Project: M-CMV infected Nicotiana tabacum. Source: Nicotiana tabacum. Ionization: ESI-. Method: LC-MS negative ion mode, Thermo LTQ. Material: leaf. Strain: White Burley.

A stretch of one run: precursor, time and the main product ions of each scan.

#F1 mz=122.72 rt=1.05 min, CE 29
ProductMz | Relative
58.72 | 0.04
59.76 | 0.09
77.83 | 0.05
81.07 | 0.03
82.05 | 0.02
88.89 | 0.02
92.78 | 0.05
93.91 | 0.03
102.89 | 0.02
103.73 | 0.06
105.01 | 0.08
122.83 | 1.00

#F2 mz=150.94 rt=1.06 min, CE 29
ProductMz | Relative
99.85 | 0.06
132.94 | 0.01
150.91 | 1.00

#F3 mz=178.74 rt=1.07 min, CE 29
ProductMz | Relative
88.85 | 0.05
118.75 | 0.03
134.74 | 1.00
142.88 | 0.08
160.79 | 0.13

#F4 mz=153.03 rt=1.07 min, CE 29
ProductMz | Relative
50.77 | 0.27
51.70 | 0.57
99.80 | 0.13
100.77 | 0.11
108.99 | 0.03
132.81 | 0.01
133.88 | 0.02
134.92 | 0.01
152.89 | 1.00

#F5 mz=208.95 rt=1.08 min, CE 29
ProductMz | Relative
190.95 | 1.00
208.88 | 0.90

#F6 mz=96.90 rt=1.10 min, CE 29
ProductMz | Relative
52.62 | 0.02
96.67 | 1.00

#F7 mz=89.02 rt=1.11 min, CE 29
ProductMz | Relative
70.88 | 0.01
88.77 | 1.00

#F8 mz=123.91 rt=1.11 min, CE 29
ProductMz | Relative
61.62 | 1.00
79.56 | 0.73
103.83 | 0.03
104.83 | 0.07
123.82 | 0.16

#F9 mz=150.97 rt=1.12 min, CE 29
ProductMz | Relative
88.97 | 0.01
98.83 | 0.02
99.86 | 0.18
106.71 | 0.02
107.88 | 0.01
118.81 | 0.02
121.86 | 0.07
122.94 | 0.01
123.73 | 0.01
131.03 | 0.02
131.90 | 0.03
132.93 | 0.07
135.97 | 0.02
150.87 | 1.00

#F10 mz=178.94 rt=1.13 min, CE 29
ProductMz | Relative
88.83 | 0.04
118.92 | 0.04
134.75 | 1.00
142.86 | 0.07
160.92 | 0.07

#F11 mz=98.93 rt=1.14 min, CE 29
ProductMz | Relative
54.78 | 0.05
98.72 | 1.00

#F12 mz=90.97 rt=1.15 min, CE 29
ProductMz | Relative
75.96 | 0.01
77.04 | 0.01
90.71 | 1.00

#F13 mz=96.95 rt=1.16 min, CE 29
ProductMz | Relative
52.77 | 0.02
96.63 | 1.00

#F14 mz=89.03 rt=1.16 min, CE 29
ProductMz | Relative
87.74 | 0.09
88.75 | 1.00

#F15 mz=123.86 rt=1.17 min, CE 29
ProductMz | Relative
61.74 | 1.00
79.14 | 0.28
79.87 | 0.66
91.78 | 0.03
103.88 | 0.03
104.88 | 0.08
123.93 | 0.21

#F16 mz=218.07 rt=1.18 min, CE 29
ProductMz | Relative
120.72 | 1.00

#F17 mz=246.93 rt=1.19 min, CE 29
ProductMz | Relative
161.04 | 0.33
203.07 | 1.00
228.04 | 0.06

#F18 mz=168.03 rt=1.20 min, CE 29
ProductMz | Relative
123.71 | 1.00
147.96 | 0.66

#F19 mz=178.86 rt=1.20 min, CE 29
ProductMz | Relative
71.65 | 0.03
88.80 | 0.06
92.78 | 0.11
118.94 | 0.16
130.88 | 0.02
133.76 | 0.03
134.67 | 1.00
135.92 | 0.12
142.90 | 0.07
160.97 | 0.14
162.94 | 0.94

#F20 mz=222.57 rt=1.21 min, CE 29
ProductMz | Relative
161.06 | 0.03
178.64 | 1.00
203.96 | 0.08
204.98 | 0.05
208.94 | 0.07
222.93 | 0.08

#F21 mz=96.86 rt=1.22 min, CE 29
ProductMz | Relative
52.77 | 0.03
96.75 | 1.00

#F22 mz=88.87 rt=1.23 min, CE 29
ProductMz | Relative
58.95 | 0.01
88.73 | 1.00

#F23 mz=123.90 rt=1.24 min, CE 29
ProductMz | Relative
61.72 | 1.00
79.55 | 0.80
91.83 | 0.03
104.84 | 0.12
105.88 | 0.03
123.70 | 0.22

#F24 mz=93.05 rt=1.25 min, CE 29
ProductMz | Relative
58.92 | 0.01
59.89 | 0.01
60.89 | 0.01
92.79 | 1.00

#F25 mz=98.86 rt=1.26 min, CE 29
ProductMz | Relative
54.68 | 0.03
98.83 | 1.00

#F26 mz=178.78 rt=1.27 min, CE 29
ProductMz | Relative
86.79 | 0.03
88.77 | 0.05
118.86 | 0.04
134.81 | 1.00
142.89 | 0.06
160.99 | 0.13
162.99 | 0.03

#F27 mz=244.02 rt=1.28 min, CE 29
ProductMz | Relative
79.74 | 0.02
80.75 | 0.04
95.71 | 0.54
117.83 | 0.65
118.91 | 0.05
161.93 | 0.05
163.92 | 0.59
164.96 | 0.06
181.81 | 0.06
197.91 | 0.09
198.93 | 0.02
225.92 | 1.00
226.90 | 0.15

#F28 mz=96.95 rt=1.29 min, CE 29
ProductMz | Relative
52.77 | 0.02
96.75 | 1.00

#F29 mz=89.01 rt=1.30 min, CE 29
ProductMz | Relative
58.96 | 0.01
75.87 | 0.01
88.67 | 1.00

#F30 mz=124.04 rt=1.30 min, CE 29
ProductMz | Relative
61.71 | 1.00
78.75 | 0.11
79.75 | 0.73
103.89 | 0.05
104.93 | 0.09
105.80 | 0.03
123.81 | 0.17

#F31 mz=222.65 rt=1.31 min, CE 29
ProductMz | Relative
132.91 | 0.03
134.89 | 0.15
178.68 | 1.00
199.81 | 0.04
200.79 | 0.08
205.14 | 0.09
208.93 | 0.07

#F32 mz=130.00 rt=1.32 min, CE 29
ProductMz | Relative
129.08 | 0.08
129.94 | 1.00

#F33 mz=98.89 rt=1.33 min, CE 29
ProductMz | Relative
54.70 | 0.05
98.82 | 1.00

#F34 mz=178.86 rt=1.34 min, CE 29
ProductMz | Relative
88.80 | 0.06
118.85 | 0.06
130.79 | 0.04
134.64 | 1.00
142.91 | 0.09
160.92 | 0.15
162.99 | 0.04

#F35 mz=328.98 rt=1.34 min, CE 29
ProductMz | Relative
285.13 | 1.00

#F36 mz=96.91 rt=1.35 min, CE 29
ProductMz | Relative
52.69 | 0.02
96.76 | 1.00

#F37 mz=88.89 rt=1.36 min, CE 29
ProductMz | Relative
88.03 | 0.20
88.72 | 1.00

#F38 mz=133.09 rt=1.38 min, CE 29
ProductMz | Relative
131.88 | 0.01
132.96 | 1.00

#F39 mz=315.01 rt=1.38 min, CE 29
ProductMz | Relative
107.78 | 0.03
108.89 | 0.07
150.95 | 0.05
151.95 | 0.29
152.91 | 1.00
154.00 | 0.07
162.85 | 0.07
164.76 | 0.12
178.99 | 0.02
180.80 | 0.02
194.94 | 0.04
206.93 | 0.03
225.06 | 0.07

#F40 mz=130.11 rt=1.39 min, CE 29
ProductMz | Relative
128.84 | 0.02
129.91 | 1.00

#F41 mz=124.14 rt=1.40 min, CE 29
ProductMz | Relative
61.74 | 1.00
79.23 | 0.20
79.84 | 0.46
91.70 | 0.03
92.88 | 0.02
103.90 | 0.04
104.79 | 0.08
105.79 | 0.02
123.94 | 0.22

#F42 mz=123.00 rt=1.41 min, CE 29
ProductMz | Relative
58.68 | 0.08
59.74 | 0.05
61.69 | 0.14
77.79 | 0.08
79.79 | 0.09
103.72 | 0.03
105.02 | 0.06
122.83 | 1.00

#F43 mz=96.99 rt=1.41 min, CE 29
ProductMz | Relative
52.73 | 0.03
96.66 | 1.00

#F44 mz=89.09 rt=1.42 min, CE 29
ProductMz | Relative
70.88 | 1.00

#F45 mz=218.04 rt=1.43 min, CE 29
ProductMz | Relative
87.83 | 1.00
145.95 | 0.07

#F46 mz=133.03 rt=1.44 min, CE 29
ProductMz | Relative
114.91 | 0.01
132.89 | 1.00

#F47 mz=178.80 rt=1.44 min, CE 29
ProductMz | Relative
88.74 | 0.07
118.92 | 0.07
130.81 | 0.02
132.93 | 0.12
134.17 | 0.11
134.88 | 1.00
142.95 | 0.11
150.83 | 0.02
160.94 | 0.26
179.01 | 0.03

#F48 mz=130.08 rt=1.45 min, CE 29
ProductMz | Relative
110.87 | 0.01
129.83 | 1.00

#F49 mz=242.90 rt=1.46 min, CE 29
ProductMz | Relative
96.79 | 0.07
162.91 | 0.96
170.89 | 1.00
200.01 | 0.04

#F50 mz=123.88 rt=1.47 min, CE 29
ProductMz | Relative
61.69 | 1.00
79.17 | 0.22
79.82 | 0.53
91.91 | 0.02
92.94 | 0.02
104.92 | 0.08
105.72 | 0.03
123.75 | 0.19

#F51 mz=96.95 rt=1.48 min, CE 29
ProductMz | Relative
52.64 | 0.03
78.94 | 0.01
96.68 | 1.00

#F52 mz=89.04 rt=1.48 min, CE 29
ProductMz | Relative
70.99 | 0.01
88.81 | 1.00

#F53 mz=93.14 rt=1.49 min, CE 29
ProductMz | Relative
59.91 | 0.08
72.90 | 0.30
74.05 | 1.00

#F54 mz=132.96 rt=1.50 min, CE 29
ProductMz | Relative
114.95 | 0.01
132.95 | 1.00

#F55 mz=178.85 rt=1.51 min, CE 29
ProductMz | Relative
86.85 | 0.03
88.95 | 0.11
118.94 | 0.06
132.98 | 0.09
134.67 | 1.00
142.87 | 0.17
148.98 | 0.03
158.81 | 0.02
160.94 | 0.27
178.87 | 0.03

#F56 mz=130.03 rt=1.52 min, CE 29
ProductMz | Relative
84.77 | 0.02
129.88 | 1.00

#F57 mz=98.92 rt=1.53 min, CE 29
ProductMz | Relative
54.78 | 0.05
98.75 | 1.00

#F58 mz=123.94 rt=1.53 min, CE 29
ProductMz | Relative
61.80 | 1.00
79.09 | 0.15
79.78 | 0.69
91.80 | 0.02
93.05 | 0.03
103.93 | 0.03
104.96 | 0.08
105.93 | 0.02
123.94 | 0.14

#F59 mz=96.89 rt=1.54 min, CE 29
ProductMz | Relative
52.75 | 0.03
96.71 | 1.00

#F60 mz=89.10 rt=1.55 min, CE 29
ProductMz | Relative
88.01 | 0.16
88.77 | 1.00

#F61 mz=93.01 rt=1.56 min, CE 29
ProductMz | Relative
60.65 | 0.02
77.09 | 0.01
92.74 | 1.00

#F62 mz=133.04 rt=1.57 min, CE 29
ProductMz | Relative
114.84 | 0.01
132.83 | 1.00

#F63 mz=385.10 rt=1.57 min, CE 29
ProductMz | Relative
223.04 | 1.00

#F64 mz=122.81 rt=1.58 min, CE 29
ProductMz | Relative
58.71 | 0.04
59.78 | 0.04
77.71 | 0.03
79.89 | 0.01
92.95 | 0.02
103.87 | 0.04
104.96 | 0.02
122.79 | 1.00

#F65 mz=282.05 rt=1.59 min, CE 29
ProductMz | Relative
132.87 | 0.04
149.91 | 1.00
150.98 | 0.07

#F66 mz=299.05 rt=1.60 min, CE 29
ProductMz | Relative
136.80 | 1.00

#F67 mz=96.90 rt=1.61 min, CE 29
ProductMz | Relative
52.76 | 0.02
96.61 | 1.00

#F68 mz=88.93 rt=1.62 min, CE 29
ProductMz | Relative
70.96 | 0.01
88.76 | 1.00

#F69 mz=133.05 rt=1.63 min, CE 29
ProductMz | Relative
114.91 | 0.02
132.84 | 1.00

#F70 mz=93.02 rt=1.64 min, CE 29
ProductMz | Relative
59.01 | 0.01
72.95 | 0.01
76.88 | 0.01
92.80 | 1.00

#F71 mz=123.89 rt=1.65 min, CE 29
ProductMz | Relative
61.71 | 1.00
78.35 | 0.02
79.51 | 0.75
91.87 | 0.03
92.86 | 0.03
103.80 | 0.04
104.88 | 0.11
123.85 | 0.19

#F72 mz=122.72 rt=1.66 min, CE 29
ProductMz | Relative
59.76 | 0.07
77.79 | 0.10
91.89 | 0.05
93.77 | 0.12
104.04 | 0.09
104.86 | 0.12
122.99 | 1.00

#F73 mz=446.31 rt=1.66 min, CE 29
ProductMz | Relative
275.11 | 0.02
317.18 | 0.23
318.14 | 0.03
387.37 | 0.08
404.26 | 1.00
405.39 | 0.20
428.47 | 0.08
429.30 | 0.28
430.34 | 0.06

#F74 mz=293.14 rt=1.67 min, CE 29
ProductMz | Relative
100.88 | 0.05
112.83 | 0.06
118.88 | 0.04
130.82 | 1.00
131.95 | 0.05
172.84 | 0.08
178.93 | 0.03

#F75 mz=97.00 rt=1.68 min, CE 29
ProductMz | Relative
52.79 | 0.03
96.67 | 1.00

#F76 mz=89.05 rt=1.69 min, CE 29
ProductMz | Relative
70.90 | 0.01
75.90 | 0.01
77.02 | 0.01
88.76 | 1.00

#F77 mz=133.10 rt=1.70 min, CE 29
ProductMz | Relative
114.96 | 0.02
132.89 | 1.00

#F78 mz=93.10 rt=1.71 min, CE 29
ProductMz | Relative
64.98 | 0.01
76.89 | 0.01
92.74 | 1.00

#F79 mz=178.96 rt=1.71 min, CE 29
ProductMz | Relative
88.92 | 0.11
100.88 | 0.02
106.64 | 0.02
112.75 | 0.04
118.87 | 0.09
130.97 | 0.04
133.07 | 0.11
134.66 | 1.00
135.97 | 0.04
142.85 | 0.17
148.93 | 0.04
158.98 | 0.03
160.97 | 0.30
179.05 | 0.02

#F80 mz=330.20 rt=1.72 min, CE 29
ProductMz | Relative
312.11 | 1.00
313.09 | 0.07

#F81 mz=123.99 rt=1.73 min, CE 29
ProductMz | Relative
61.68 | 1.00
79.62 | 0.77
91.82 | 0.03
92.99 | 0.02
103.82 | 0.03
104.89 | 0.10
123.80 | 0.18

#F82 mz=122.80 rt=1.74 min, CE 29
ProductMz | Relative
58.91 | 0.04
59.75 | 0.05
77.88 | 0.06
93.74 | 0.04
103.87 | 0.07
104.75 | 0.04
122.93 | 1.00

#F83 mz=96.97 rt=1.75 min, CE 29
ProductMz | Relative
52.76 | 0.03
96.73 | 1.00

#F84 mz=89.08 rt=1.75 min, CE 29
ProductMz | Relative
70.89 | 0.01
88.75 | 1.00

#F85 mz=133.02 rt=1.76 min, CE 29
ProductMz | Relative
114.89 | 0.02
132.86 | 1.00

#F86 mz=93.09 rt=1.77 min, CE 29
ProductMz | Relative
91.73 | 0.10
92.77 | 1.00

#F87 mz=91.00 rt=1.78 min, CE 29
ProductMz | Relative
60.93 | 0.01
90.70 | 1.00

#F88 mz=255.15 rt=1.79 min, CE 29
ProductMz | Relative
160.88 | 0.05
165.85 | 0.03
180.74 | 0.03
196.26 | 0.05
210.02 | 0.08
211.03 | 0.27
224.83 | 0.05
227.22 | 0.06
228.88 | 0.08
232.57 | 0.04
236.03 | 0.06
237.23 | 0.30
238.19 | 0.04
255.29 | 1.00

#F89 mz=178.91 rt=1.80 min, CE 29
ProductMz | Relative
86.85 | 0.04
88.80 | 0.19
106.80 | 0.05
112.94 | 0.04
116.83 | 0.02
118.83 | 0.18
130.90 | 0.06
132.94 | 0.07
134.60 | 1.00
142.84 | 0.25
148.98 | 0.05
160.95 | 0.49
178.90 | 0.03

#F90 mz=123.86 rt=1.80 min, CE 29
ProductMz | Relative
61.67 | 1.00
79.52 | 0.74
91.91 | 0.03
103.81 | 0.03
104.76 | 0.11
105.72 | 0.02
123.85 | 0.16

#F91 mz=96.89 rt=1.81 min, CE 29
ProductMz | Relative
52.68 | 0.03
96.74 | 1.00
